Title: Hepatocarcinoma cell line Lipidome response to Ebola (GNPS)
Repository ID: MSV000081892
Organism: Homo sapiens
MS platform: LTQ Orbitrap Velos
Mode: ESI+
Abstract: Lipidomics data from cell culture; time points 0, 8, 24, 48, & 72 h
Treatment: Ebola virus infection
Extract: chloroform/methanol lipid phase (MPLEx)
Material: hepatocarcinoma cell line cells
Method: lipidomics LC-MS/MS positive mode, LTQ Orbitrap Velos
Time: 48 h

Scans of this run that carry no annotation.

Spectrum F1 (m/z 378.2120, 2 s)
97.0491 (35), 99.0563 (47), 101.0333 (30), 107.0153 (7), 109.0688 (10), 111.0363 (34), 113.0686 (26), 115.0459 (32), 123.0896 (35), 125.1248 (9), 131.0507 (9), 141.0334 (30), 142.0748 (17), 155.1425 (11), 157.1071 (37), 171.0580 (10), 191.1055 (13), 209.0853 (6), 231.1008 (8), 248.1267 (42), 311.1400 (8), 318.2529 (7), 320.2309 (10), 335.9131 (9), 343.2573 (22), 360.1702 (81), 361.1625 (100), 363.2133 (6)

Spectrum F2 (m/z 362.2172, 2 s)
85.0902 (3), 95.1278 (4), 97.0591 (17), 99.0626 (18), 101.0894 (9), 109.1367 (3), 111.1457 (3), 113.0280 (17), 115.1060 (7), 123.1641 (7), 139.1411 (3), 141.1430 (4), 157.1637 (13), 163.1989 (2), 181.1940 (8), 215.1779 (2), 232.1465 (3), 271.1183 (4), 285.2289 (3), 287.2167 (3), 295.2358 (3), 299.1114 (5), 301.9875 (2), 311.2129 (3), 316.1049 (2), 327.2588 (8), 344.1699 (17), 345.1622 (100)

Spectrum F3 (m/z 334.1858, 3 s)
97.0609 (23), 99.1088 (13), 101.1094 (41), 109.1432 (11), 113.0379 (20), 115.1430 (16), 123.0001 (5), 125.1124 (8), 127.0449 (5), 141.0518 (13), 143.0536 (6), 149.0555 (10), 153.1332 (6), 157.0442 (26), 165.1265 (7), 167.1030 (8), 169.1308 (33), 171.0831 (27), 187.0454 (7), 204.1653 (15), 239.2902 (5), 243.1112 (5), 271.2650 (5), 288.2438 (6), 289.1461 (7), 299.1984 (22), 316.2322 (41), 317.1291 (100)

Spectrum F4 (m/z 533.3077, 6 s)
197.1158 (9), 285.1844 (9), 287.1487 (9), 311.2953 (11), 329.2145 (10), 343.1899 (23), 347.2310 (9), 357.1886 (12), 361.2855 (8), 403.2302 (45), 413.2395 (24), 435.1736 (23), 443.3242 (12), 445.3159 (21), 457.3805 (10), 459.3056 (14), 471.4437 (10), 473.2837 (23), 475.4151 (25), 487.3157 (15), 489.4162 (9), 497.4602 (15), 498.3596 (32), 515.3794 (100), 516.3253 (59), 522.0048 (15), 524.8284 (93), 527.4348 (20)

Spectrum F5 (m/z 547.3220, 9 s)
123.0272 (12), 245.1913 (16), 255.0610 (11), 269.0989 (11), 289.2396 (16), 303.2171 (16), 311.2927 (24), 341.2072 (11), 357.1088 (17), 359.2489 (13), 415.4195 (14), 417.3078 (40), 427.2915 (26), 443.4576 (11), 449.0918 (35), 459.3382 (37), 470.3046 (22), 471.3313 (11), 473.2935 (13), 485.5204 (12), 487.4477 (30), 489.3059 (23), 501.4466 (11), 503.4052 (14), 511.3254 (20), 512.4041 (32), 529.2561 (100), 530.2878 (83)

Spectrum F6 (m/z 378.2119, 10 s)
85.0914 (13), 97.1329 (32), 99.1031 (86), 101.0806 (33), 111.1515 (30), 113.0272 (46), 115.1254 (46), 123.1449 (31), 125.0548 (17), 131.1301 (8), 137.1785 (13), 139.1299 (17), 141.1627 (27), 142.1817 (20), 153.1090 (8), 157.1710 (41), 159.1644 (9), 248.1903 (54), 311.2256 (8), 314.1764 (8), 315.0349 (20), 318.1681 (14), 327.1969 (9), 331.2281 (16), 342.3340 (11), 343.2254 (25), 360.2009 (100), 361.2400 (85)

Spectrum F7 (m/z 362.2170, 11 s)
99.0568 (19), 101.1262 (13), 109.0833 (4), 111.0653 (9), 113.1309 (16), 115.1145 (10), 125.0864 (6), 141.1554 (4), 153.1130 (4), 157.1679 (12), 171.1401 (3), 181.1660 (5), 215.1604 (10), 232.2689 (10), 263.1379 (3), 285.0812 (2), 287.2226 (4), 288.1957 (2), 295.2075 (6), 299.0325 (8), 302.1949 (5), 305.2832 (2), 317.3436 (3), 327.1908 (11), 343.2476 (4), 344.2899 (22), 345.1707 (100), 345.8120 (4)

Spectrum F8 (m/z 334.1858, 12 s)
93.1243 (7), 95.1170 (8), 97.1084 (37), 99.1231 (14), 101.1164 (34), 113.0931 (27), 115.0759 (15), 123.1386 (25), 141.0903 (16), 149.1241 (20), 155.1693 (12), 157.1146 (21), 166.9418 (17), 169.0943 (27), 171.1183 (35), 179.1820 (7), 193.1276 (6), 199.1821 (7), 204.1778 (16), 241.2766 (7), 246.2960 (6), 256.2655 (8), 257.1705 (7), 274.2380 (17), 298.2386 (15), 299.2093 (20), 316.2557 (45), 317.1886 (100)

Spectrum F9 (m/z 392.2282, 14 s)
95.1099 (7), 97.0921 (15), 99.0411 (27), 101.1296 (9), 109.1006 (7), 111.0147 (12), 113.0927 (22), 115.1078 (13), 123.0877 (11), 127.1210 (9), 131.0230 (7), 141.0846 (8), 149.1002 (9), 157.0526 (23), 167.1267 (5), 169.0490 (6), 171.1541 (10), 185.1955 (7), 229.0880 (6), 262.1951 (10), 280.1670 (7), 329.2140 (9), 332.1898 (8), 356.0806 (8), 357.1733 (37), 373.2981 (11), 374.2365 (58), 375.1485 (100)

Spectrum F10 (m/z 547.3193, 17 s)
230.9812 (7), 245.1903 (10), 259.2117 (8), 269.1272 (8), 285.0788 (7), 303.2759 (10), 311.3227 (12), 313.2888 (9), 327.0995 (9), 329.1518 (10), 345.1713 (10), 357.2295 (16), 359.2430 (15), 403.2619 (7), 417.3416 (46), 427.2801 (17), 449.1866 (15), 459.3246 (12), 470.4753 (8), 471.2454 (11), 487.2878 (26), 489.3774 (16), 501.3463 (8), 503.4052 (12), 512.3378 (17), 529.1617 (100), 530.2949 (68), 538.6166 (9)

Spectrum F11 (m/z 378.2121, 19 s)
85.0991 (19), 95.1308 (14), 97.0922 (77), 99.1151 (70), 101.1248 (30), 111.0597 (56), 115.1454 (67), 129.1313 (14), 139.1670 (25), 141.1502 (41), 142.1128 (19), 151.0413 (10), 157.1510 (69), 159.0954 (20), 181.2125 (10), 219.8234 (11), 231.2148 (29), 233.0727 (13), 248.1816 (60), 300.8674 (10), 311.1526 (10), 316.3664 (15), 320.1978 (10), 327.2533 (10), 332.2895 (11), 343.2332 (21), 360.2915 (98), 361.1897 (100)

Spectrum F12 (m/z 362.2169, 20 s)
97.0103 (12), 99.0209 (23), 101.1340 (13), 111.0675 (6), 113.0637 (20), 115.0882 (8), 121.1481 (3), 123.0809 (12), 137.1628 (3), 139.0012 (4), 141.0581 (4), 157.1051 (11), 159.1100 (3), 181.1158 (5), 199.2226 (3), 215.0081 (4), 232.1510 (6), 264.1059 (3), 271.2198 (4), 299.1426 (7), 302.1635 (5), 304.1707 (4), 311.2676 (5), 320.2272 (4), 326.1879 (3), 327.1081 (7), 343.9398 (18), 345.1312 (100)

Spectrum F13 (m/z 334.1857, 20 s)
95.1329 (8), 99.0598 (17), 101.0552 (28), 109.1262 (20), 111.1385 (5), 113.1289 (30), 115.1317 (26), 122.1488 (4), 125.1225 (5), 126.9897 (7), 131.0928 (6), 149.1101 (28), 155.1671 (14), 157.1486 (23), 169.1175 (22), 171.0992 (34), 204.1450 (8), 220.0280 (4), 257.2055 (7), 271.1612 (4), 274.3219 (10), 276.1538 (6), 289.2409 (6), 290.3399 (6), 298.3368 (4), 299.2199 (15), 316.2313 (58), 317.2242 (100)

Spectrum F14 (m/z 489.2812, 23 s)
123.0508 (9), 169.1300 (9), 255.1194 (9), 259.2054 (7), 269.1732 (7), 283.1965 (8), 285.0170 (9), 299.1478 (9), 327.2531 (7), 357.1703 (10), 359.3132 (19), 369.3022 (17), 385.3207 (7), 391.0499 (17), 401.2963 (11), 413.3448 (11), 427.3181 (10), 429.1981 (15), 431.4426 (19), 435.3905 (7), 443.3297 (13), 444.3746 (8), 453.1975 (13), 454.2500 (13), 471.2362 (100), 472.3321 (49), 480.8563 (57), 489.2816 (16)

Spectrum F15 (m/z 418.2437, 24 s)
99.0872 (11), 113.0881 (8), 127.0399 (7), 158.1123 (6), 177.0727 (9), 235.0735 (8), 263.2296 (6), 275.2351 (6), 277.2605 (6), 291.2759 (7), 299.2468 (8), 304.9697 (7), 319.1163 (5), 321.1128 (14), 331.1607 (14), 342.3511 (7), 345.2350 (10), 357.1959 (8), 359.2749 (21), 361.2696 (10), 363.1845 (6), 373.3299 (14), 375.3778 (15), 383.3064 (11), 384.2567 (15), 391.1716 (9), 401.3539 (100), 402.1883 (55)

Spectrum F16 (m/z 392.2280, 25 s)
97.0831 (24), 99.0635 (24), 101.0550 (16), 111.0504 (16), 113.0933 (30), 115.1543 (15), 123.0621 (12), 127.1394 (12), 131.1302 (7), 137.1655 (7), 139.0873 (6), 149.0900 (6), 153.1224 (6), 157.1691 (23), 166.9543 (8), 169.1869 (6), 171.0903 (9), 262.2148 (13), 279.2018 (6), 280.2000 (10), 329.2589 (11), 332.2438 (9), 334.3159 (7), 341.1644 (10), 356.2128 (7), 357.1949 (30), 374.1931 (84), 375.1696 (100)

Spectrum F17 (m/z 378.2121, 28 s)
97.0659 (46), 99.0134 (80), 101.1196 (46), 113.0737 (55), 115.0621 (41), 123.1015 (42), 124.1489 (10), 127.1418 (8), 131.0904 (11), 137.1817 (13), 139.0692 (18), 140.9997 (34), 155.1100 (26), 157.1578 (41), 159.1408 (17), 171.1432 (14), 248.2295 (43), 255.1582 (9), 287.1220 (8), 290.2792 (9), 318.1936 (15), 335.2918 (13), 336.3026 (15), 342.1996 (12), 343.1863 (42), 360.1750 (86), 361.1701 (100), 369.8280 (7)

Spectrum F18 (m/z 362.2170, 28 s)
99.0717 (32), 101.0975 (15), 111.1381 (13), 113.1194 (17), 115.1404 (14), 123.1416 (7), 157.1735 (23), 169.1505 (2), 171.1258 (3), 179.1953 (2), 211.2467 (2), 215.1796 (4), 228.8619 (2), 232.2460 (7), 243.1704 (3), 267.2298 (7), 285.1625 (3), 287.3545 (2), 288.3304 (3), 299.2788 (5), 302.3730 (9), 316.2857 (2), 317.3129 (7), 326.2747 (2), 327.1955 (9), 345.2347 (100), 347.3081 (5)

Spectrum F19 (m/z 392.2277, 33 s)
97.1191 (22), 99.0527 (32), 101.1172 (7), 111.0875 (10), 113.1135 (22), 115.1057 (19), 123.1612 (8), 125.1211 (9), 127.1504 (11), 131.0509 (7), 141.1408 (7), 149.0207 (13), 157.0662 (27), 169.1003 (7), 171.1111 (11), 262.2037 (12), 279.2856 (10), 295.2679 (6), 301.1894 (7), 315.1942 (6), 329.1882 (13), 332.2540 (12), 334.2477 (6), 341.3011 (14), 356.3567 (18), 357.1835 (37), 374.2649 (74), 375.1986 (100)

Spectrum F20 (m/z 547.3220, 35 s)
237.2751 (6), 255.1896 (7), 285.2097 (6), 311.3147 (18), 315.1542 (6), 329.2925 (8), 343.2809 (6), 357.2625 (6), 374.2915 (7), 403.1543 (8), 416.5112 (9), 417.2936 (45), 427.3778 (11), 435.4646 (6), 443.3092 (8), 449.0888 (18), 457.3384 (6), 459.2388 (17), 471.3405 (14), 473.2354 (6), 487.3419 (23), 489.4396 (14), 503.4345 (9), 512.4299 (28), 524.9773 (6), 529.2963 (100), 530.4199 (51), 538.6821 (6)

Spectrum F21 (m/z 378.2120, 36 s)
99.1149 (79), 113.1061 (41), 115.1446 (68), 117.1125 (9), 121.1457 (14), 123.1363 (43), 124.1107 (10), 124.9837 (12), 137.1429 (21), 139.1462 (20), 141.0831 (37), 142.1691 (16), 155.1372 (20), 157.1869 (56), 159.1850 (19), 193.0332 (9), 227.2282 (13), 231.1551 (13), 248.1882 (61), 280.1665 (14), 311.2169 (23), 318.1742 (11), 320.3257 (17), 342.3575 (14), 343.3246 (20), 360.1919 (95), 361.1799 (100), 363.2721 (10)

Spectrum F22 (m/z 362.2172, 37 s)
93.0943 (3), 97.0798 (14), 99.0535 (19), 101.1100 (8), 113.0892 (18), 123.1251 (9), 137.0593 (3), 139.1392 (3), 141.1375 (5), 153.1549 (3), 157.0639 (13), 179.0805 (3), 181.2206 (3), 214.1213 (3), 232.2785 (9), 243.2137 (3), 257.2534 (3), 271.1273 (5), 285.1822 (3), 295.2279 (6), 302.0753 (6), 311.2633 (3), 316.3136 (3), 327.2464 (6), 343.2932 (3), 344.3410 (19), 345.2363 (100), 347.3004 (3)

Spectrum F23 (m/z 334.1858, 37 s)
97.0480 (36), 99.1387 (31), 101.0750 (50), 111.0335 (11), 113.1318 (17), 115.1283 (44), 121.0931 (7), 123.1340 (8), 125.1192 (9), 131.1047 (11), 149.1086 (14), 155.0700 (7), 157.1841 (22), 159.1463 (7), 167.0948 (19), 169.1631 (26), 171.1153 (30), 199.2206 (5), 215.1976 (11), 241.1805 (5), 274.2681 (13), 276.2853 (9), 283.3017 (7), 291.3144 (6), 299.1370 (13), 315.3054 (6), 316.3162 (77), 317.2388 (100)

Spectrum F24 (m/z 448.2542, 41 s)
97.1136 (11), 99.0468 (17), 101.1307 (7), 109.1165 (10), 111.1412 (8), 113.1222 (14), 115.0596 (21), 123.0218 (13), 125.0645 (6), 131.0404 (6), 137.1432 (6), 141.1071 (17), 155.1176 (9), 157.0909 (14), 165.0765 (6), 169.0523 (28), 187.0604 (11), 204.1569 (8), 301.1761 (6), 318.2443 (43), 360.2870 (6), 371.1723 (11), 381.2574 (6), 385.2012 (9), 413.1785 (23), 429.4241 (6), 430.3797 (31), 431.2038 (100)

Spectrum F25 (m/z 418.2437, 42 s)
99.1285 (7), 123.1305 (6), 181.1598 (6), 231.1806 (4), 249.1913 (7), 265.1993 (5), 273.2097 (5), 289.1258 (4), 291.2002 (4), 299.1508 (8), 305.1247 (4), 313.2513 (4), 319.3361 (4), 331.2221 (12), 342.2234 (6), 345.1953 (5), 355.3197 (6), 356.7963 (4), 359.2074 (16), 361.2709 (13), 363.0353 (7), 373.3315 (10), 375.2365 (10), 377.2839 (6), 383.3206 (12), 384.2511 (19), 401.2078 (100), 402.2504 (45)

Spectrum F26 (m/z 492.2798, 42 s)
111.1276 (17), 113.0649 (18), 123.0871 (31), 125.1043 (14), 131.0907 (14), 137.1288 (11), 139.1297 (16), 141.0919 (12), 155.1479 (10), 157.1725 (36), 206.9755 (10), 227.1607 (13), 248.2484 (9), 360.4205 (10), 362.2812 (71), 404.2834 (13), 415.3395 (12), 416.2923 (11), 417.3096 (14), 425.2932 (13), 429.2188 (11), 432.2804 (39), 434.2939 (13), 439.4008 (11), 457.3179 (39), 473.4779 (24), 474.3619 (100), 475.2625 (92)

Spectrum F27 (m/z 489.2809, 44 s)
123.1192 (7), 181.1100 (9), 207.0781 (7), 271.2926 (12), 283.0913 (7), 285.3008 (6), 299.1644 (7), 316.1673 (6), 341.0886 (8), 359.2630 (19), 369.1659 (19), 391.0795 (12), 401.3597 (11), 411.3055 (7), 413.3860 (8), 415.2637 (14), 426.2926 (9), 429.3965 (14), 431.4588 (13), 436.2546 (7), 443.3949 (7), 444.5266 (12), 445.4212 (7), 453.4492 (11), 454.3779 (22), 471.1779 (100), 472.2433 (98), 480.8166 (69)

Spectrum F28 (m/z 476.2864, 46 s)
111.1157 (4), 113.0755 (5), 123.1519 (8), 137.1216 (5), 287.1755 (5), 289.1890 (5), 291.2452 (4), 293.1612 (4), 345.2288 (6), 346.3330 (7), 347.3390 (10), 357.2386 (8), 363.2130 (4), 373.3781 (5), 379.1241 (12), 389.3901 (6), 400.3721 (5), 403.3188 (7), 415.3009 (6), 417.3204 (17), 419.3950 (9), 431.4573 (8), 433.3396 (6), 441.3358 (5), 442.3001 (10), 458.6743 (23), 459.3871 (100), 460.2987 (48)

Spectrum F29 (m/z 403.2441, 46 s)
123.1157 (13), 137.1352 (6), 149.1538 (6), 183.1120 (6), 195.1533 (5), 197.1554 (14), 203.2384 (8), 227.1444 (8), 245.2041 (6), 255.1703 (11), 259.1747 (5), 271.1949 (18), 273.2888 (10), 277.2275 (6), 283.2234 (20), 285.2000 (7), 291.2558 (6), 305.2441 (13), 329.2303 (22), 343.2165 (17), 345.3099 (12), 357.3025 (12), 359.3147 (8), 361.2676 (6), 367.3615 (21), 368.3327 (19), 385.2952 (100), 386.2319 (82)

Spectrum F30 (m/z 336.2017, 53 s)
99.1371 (6), 101.0798 (11), 113.0590 (5), 115.1136 (13), 121.1616 (8), 123.1295 (10), 137.0884 (7), 156.9281 (8), 159.2005 (6), 164.1389 (5), 183.1531 (6), 192.2442 (5), 206.1924 (11), 218.1542 (5), 220.1413 (5), 222.1485 (16), 234.0327 (5), 239.0721 (8), 248.2586 (7), 276.2350 (11), 277.1909 (6), 278.1858 (12), 290.1530 (8), 292.0762 (6), 300.2369 (14), 301.3194 (8), 318.1826 (100), 319.1885 (51)

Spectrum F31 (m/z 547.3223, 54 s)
211.0354 (7), 239.0588 (8), 251.1832 (10), 254.9098 (9), 311.2292 (17), 319.2256 (7), 343.2403 (9), 357.1671 (9), 373.0575 (10), 403.3223 (8), 415.3341 (10), 416.3675 (7), 417.2166 (37), 427.3068 (15), 443.1779 (7), 449.1652 (21), 459.2805 (12), 470.2498 (8), 473.4068 (9), 487.2814 (21), 489.2861 (23), 494.2692 (8), 501.3497 (7), 503.2523 (15), 511.3307 (10), 512.3725 (21), 529.1812 (100), 530.2445 (54)

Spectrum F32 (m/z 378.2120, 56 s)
85.0951 (13), 97.0641 (52), 99.1340 (69), 101.1306 (37), 109.0531 (15), 113.0909 (54), 115.0495 (67), 121.0714 (17), 123.1664 (33), 125.1098 (10), 129.1614 (12), 131.0464 (16), 137.1336 (13), 141.0264 (24), 142.1837 (23), 155.1267 (16), 157.1513 (27), 159.0530 (16), 171.1704 (15), 177.1563 (10), 191.0661 (8), 215.1951 (9), 231.1109 (15), 248.2164 (53), 311.2557 (11), 343.2322 (12), 360.1131 (100), 361.2396 (97)

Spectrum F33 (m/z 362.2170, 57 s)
97.0785 (14), 99.0579 (18), 101.1112 (12), 111.0565 (6), 113.0881 (16), 123.1234 (7), 131.1012 (5), 137.1151 (3), 139.1134 (6), 141.1760 (6), 153.0991 (3), 157.1000 (10), 171.2056 (2), 173.0739 (3), 211.1461 (2), 215.2175 (7), 231.2113 (2), 232.2003 (9), 274.3321 (2), 287.3073 (2), 295.2529 (4), 302.3464 (3), 317.0844 (3), 327.2579 (8), 334.3229 (2), 343.3864 (3), 344.3655 (28), 345.2327 (100)

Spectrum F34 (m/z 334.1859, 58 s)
97.1025 (29), 99.1114 (35), 101.0366 (48), 109.0199 (15), 113.0410 (25), 115.1006 (22), 121.0781 (8), 122.9968 (14), 137.1171 (7), 149.0733 (26), 157.1152 (32), 167.1426 (20), 168.9748 (17), 171.1932 (49), 187.0684 (9), 199.1031 (10), 204.1992 (8), 215.2174 (8), 241.1741 (9), 246.1746 (10), 257.2455 (7), 271.2283 (14), 274.2004 (12), 283.1786 (9), 299.1945 (34), 306.3716 (12), 316.1818 (55), 317.1638 (100)

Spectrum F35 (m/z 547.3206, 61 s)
123.1022 (9), 153.0906 (8), 183.1945 (8), 269.0776 (10), 271.0558 (9), 311.2755 (16), 313.2502 (9), 341.2890 (8), 357.2953 (10), 373.2534 (8), 375.1849 (9), 417.3376 (50), 427.2776 (23), 449.1154 (18), 459.2863 (16), 470.3900 (9), 471.4505 (11), 485.4508 (8), 486.4471 (8), 487.2889 (21), 489.3334 (21), 503.3250 (22), 511.3547 (10), 512.3140 (27), 529.2218 (100), 530.4084 (62), 538.2287 (8), 539.0046 (9)

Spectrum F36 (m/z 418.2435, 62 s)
123.0562 (11), 157.1056 (4), 222.9790 (4), 249.2454 (5), 259.1884 (5), 271.1310 (7), 275.1903 (6), 299.2369 (7), 317.1993 (5), 319.1599 (5), 321.1139 (7), 329.2682 (5), 331.1895 (7), 343.0658 (6), 345.2875 (5), 357.3093 (6), 359.2019 (16), 361.2545 (6), 363.1134 (13), 373.2894 (8), 374.1771 (4), 375.0441 (8), 377.3403 (4), 383.3330 (14), 384.2120 (11), 391.3231 (6), 401.1957 (100), 402.1745 (69)

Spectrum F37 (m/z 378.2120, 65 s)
95.1180 (28), 97.0800 (59), 99.0998 (60), 101.0707 (35), 109.1428 (11), 111.0891 (35), 113.1105 (41), 115.0569 (68), 121.1086 (14), 125.0690 (9), 141.0439 (34), 142.1426 (11), 157.1060 (45), 159.2019 (12), 171.0802 (17), 183.1501 (9), 231.1769 (16), 248.1791 (43), 257.1531 (11), 287.2978 (9), 290.0615 (13), 311.2343 (13), 318.3016 (28), 327.1626 (8), 334.0643 (15), 343.1953 (20), 360.3073 (80), 361.2657 (100)

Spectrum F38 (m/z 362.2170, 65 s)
95.0541 (6), 97.0863 (11), 99.0788 (20), 101.0882 (7), 111.1032 (7), 113.1281 (16), 115.1405 (8), 121.1194 (2), 123.0871 (8), 133.1526 (3), 137.0748 (3), 139.0499 (3), 141.1100 (4), 157.0369 (19), 181.1917 (5), 215.0415 (8), 232.2798 (9), 243.1415 (3), 284.9086 (3), 287.2755 (4), 299.2091 (5), 302.1477 (4), 311.3040 (3), 316.2821 (3), 327.3192 (8), 344.3249 (23), 345.2078 (100), 345.8142 (5)

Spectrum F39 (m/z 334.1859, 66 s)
97.1312 (37), 99.0384 (14), 101.1259 (30), 109.0798 (25), 111.1317 (17), 113.1162 (19), 115.0775 (22), 131.0977 (8), 139.0683 (6), 141.1020 (8), 143.1531 (6), 149.0388 (14), 157.0806 (22), 167.1525 (22), 169.1021 (24), 171.1711 (32), 185.1374 (9), 193.0272 (6), 204.1418 (6), 211.0745 (6), 243.1585 (7), 271.1293 (10), 274.1966 (7), 290.2863 (7), 299.1855 (15), 306.2086 (6), 316.3395 (59), 317.1737 (100)

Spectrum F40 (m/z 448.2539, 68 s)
97.0910 (16), 99.0368 (17), 101.0922 (6), 109.1401 (14), 111.0843 (8), 113.0310 (12), 115.0953 (17), 123.0608 (16), 125.1180 (9), 127.1222 (6), 137.1747 (6), 141.1239 (14), 157.0557 (19), 165.1687 (7), 169.0503 (26), 171.2199 (6), 187.1603 (8), 204.2212 (11), 318.2448 (35), 371.2995 (12), 373.1118 (6), 381.3370 (9), 388.2795 (6), 397.2609 (8), 413.2755 (35), 429.2803 (7), 430.2767 (26), 431.2324 (100)

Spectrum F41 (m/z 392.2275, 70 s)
95.1073 (6), 97.0106 (26), 99.0859 (28), 101.1252 (12), 111.1195 (12), 113.0526 (30), 115.1112 (13), 123.0507 (9), 125.0627 (11), 127.0928 (8), 131.1124 (6), 141.1229 (7), 149.0781 (10), 153.1494 (7), 157.0437 (22), 169.1492 (7), 171.1323 (6), 183.0705 (6), 187.1640 (5), 262.1335 (16), 280.1589 (10), 315.1638 (6), 329.2020 (18), 332.2683 (6), 341.2755 (13), 357.1742 (38), 374.1540 (80), 375.1484 (100)

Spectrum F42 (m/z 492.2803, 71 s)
99.0580 (12), 109.1361 (9), 111.0664 (20), 113.1248 (13), 115.0899 (19), 123.0572 (25), 125.1018 (9), 139.0910 (12), 141.1468 (9), 157.0881 (25), 213.1010 (9), 215.1499 (9), 232.1061 (8), 243.2471 (8), 248.1390 (12), 271.0793 (9), 319.3096 (12), 345.2143 (9), 362.2279 (52), 404.4089 (10), 415.3248 (8), 432.3020 (27), 439.4067 (9), 455.4502 (8), 457.3038 (45), 473.3405 (15), 474.3092 (66), 475.2353 (100)

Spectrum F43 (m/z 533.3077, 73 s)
123.0958 (12), 195.2490 (12), 211.1438 (11), 255.2708 (19), 269.1414 (11), 327.1742 (10), 329.3447 (10), 343.2448 (18), 402.6922 (11), 403.3369 (56), 413.1382 (20), 435.1706 (25), 445.2832 (21), 456.3945 (10), 457.2451 (18), 459.3276 (9), 473.3401 (38), 475.3189 (30), 480.5836 (9), 487.3807 (10), 489.0841 (17), 497.5956 (9), 498.4405 (25), 514.6570 (26), 515.3282 (100), 516.3624 (61), 521.7472 (11), 524.8345 (100)

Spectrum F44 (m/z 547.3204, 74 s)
123.0442 (9), 255.1937 (9), 309.2776 (12), 311.2414 (14), 313.2354 (8), 335.2940 (9), 357.2617 (15), 359.2007 (13), 360.9224 (11), 374.1447 (9), 387.2203 (10), 403.2735 (9), 415.2966 (8), 417.2095 (54), 427.3034 (14), 449.2144 (17), 459.3410 (18), 470.3421 (13), 471.3209 (8), 485.4968 (9), 487.3134 (28), 489.3795 (23), 503.3137 (12), 511.3486 (12), 512.2886 (37), 529.2587 (100), 530.3023 (51), 538.5787 (10)

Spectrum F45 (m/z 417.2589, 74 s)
97.0271 (7), 99.0344 (16), 101.1198 (3), 109.0907 (4), 111.1385 (9), 113.0863 (5), 115.0506 (5), 123.1389 (7), 125.0982 (5), 139.0327 (3), 141.1195 (6), 157.0198 (15), 165.1857 (3), 169.1553 (5), 171.1259 (3), 179.2306 (3), 183.1456 (3), 288.2780 (3), 337.2795 (3), 341.2906 (12), 355.2528 (10), 358.2386 (6), 365.0984 (3), 367.1831 (6), 373.1218 (6), 383.1460 (22), 400.1693 (16), 401.1950 (100)

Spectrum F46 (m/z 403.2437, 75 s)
123.1190 (10), 179.1654 (8), 181.0820 (7), 183.2164 (7), 189.1559 (6), 206.9525 (7), 227.1755 (8), 255.1905 (6), 271.0629 (16), 273.3152 (8), 283.1233 (20), 285.1489 (10), 305.1396 (8), 311.2919 (8), 315.0543 (7), 326.3210 (8), 329.2913 (12), 339.0793 (5), 343.2317 (14), 345.3063 (15), 347.1487 (6), 357.3159 (9), 367.3231 (15), 368.2261 (15), 375.3062 (10), 384.4744 (13), 385.2185 (100), 386.2026 (86)

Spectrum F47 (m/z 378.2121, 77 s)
96.1279 (12), 97.1041 (62), 99.0835 (89), 113.1306 (50), 115.1326 (73), 123.0865 (43), 137.1344 (13), 139.0903 (20), 141.1080 (25), 151.0683 (9), 153.1138 (15), 155.1450 (25), 157.1478 (54), 159.0584 (11), 187.1873 (11), 231.2064 (17), 248.2095 (50), 257.2067 (9), 316.1978 (10), 318.2812 (18), 319.8870 (10), 327.2988 (9), 334.2705 (9), 343.3355 (27), 359.6850 (17), 360.3370 (74), 361.1942 (100), 378.2177 (16)

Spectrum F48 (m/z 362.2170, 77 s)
99.1038 (15), 101.1299 (12), 111.1515 (15), 113.1203 (15), 139.1026 (3), 141.1243 (5), 153.1848 (3), 157.1200 (9), 191.1152 (2), 197.2030 (3), 215.1397 (6), 232.1651 (8), 245.2120 (2), 249.2705 (3), 264.0904 (3), 271.2172 (3), 285.3338 (3), 299.1513 (3), 302.2188 (6), 304.3237 (2), 311.2666 (2), 317.3481 (4), 327.0932 (14), 344.2049 (27), 345.2119 (100), 346.1613 (3), 347.3275 (2), 353.3805 (3)

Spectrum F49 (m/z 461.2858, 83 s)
139.0728 (5), 179.1584 (5), 197.1283 (4), 255.0866 (15), 269.1681 (6), 287.0879 (4), 289.2579 (5), 313.2583 (7), 329.1534 (9), 330.1232 (4), 331.0884 (6), 334.1015 (4), 341.2101 (12), 357.0886 (4), 361.2529 (6), 363.0776 (8), 365.2463 (4), 373.3106 (9), 387.3070 (8), 401.2612 (10), 403.2762 (6), 405.2598 (8), 415.3246 (9), 417.2354 (8), 425.2825 (7), 426.2417 (19), 443.2375 (100), 444.2341 (63)

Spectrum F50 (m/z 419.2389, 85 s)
99.0674 (8), 123.1171 (5), 209.0668 (4), 270.9863 (6), 275.0449 (7), 289.1382 (9), 298.9453 (5), 303.2169 (5), 305.2523 (5), 317.2648 (4), 321.0722 (8), 331.2218 (4), 342.3113 (6), 345.2005 (7), 355.3295 (6), 356.3197 (5), 359.2216 (18), 361.3023 (11), 363.1161 (6), 373.3216 (8), 374.2633 (5), 375.2801 (6), 377.3092 (6), 383.1934 (7), 384.1445 (15), 391.3811 (5), 401.2300 (100), 402.1656 (58)

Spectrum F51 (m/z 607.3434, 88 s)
289.2381 (11), 291.1604 (13), 307.2295 (15), 335.2879 (11), 363.2294 (14), 393.2550 (12), 403.4268 (18), 417.2531 (12), 419.3254 (31), 433.1988 (13), 435.3674 (11), 447.1614 (12), 463.1707 (12), 475.3266 (17), 477.3434 (59), 487.3704 (16), 509.2194 (32), 519.4349 (17), 533.3004 (16), 545.6175 (14), 547.4371 (42), 549.3057 (24), 561.2845 (12), 563.3948 (14), 588.3197 (20), 589.3851 (100), 590.4214 (25), 595.7653 (12)
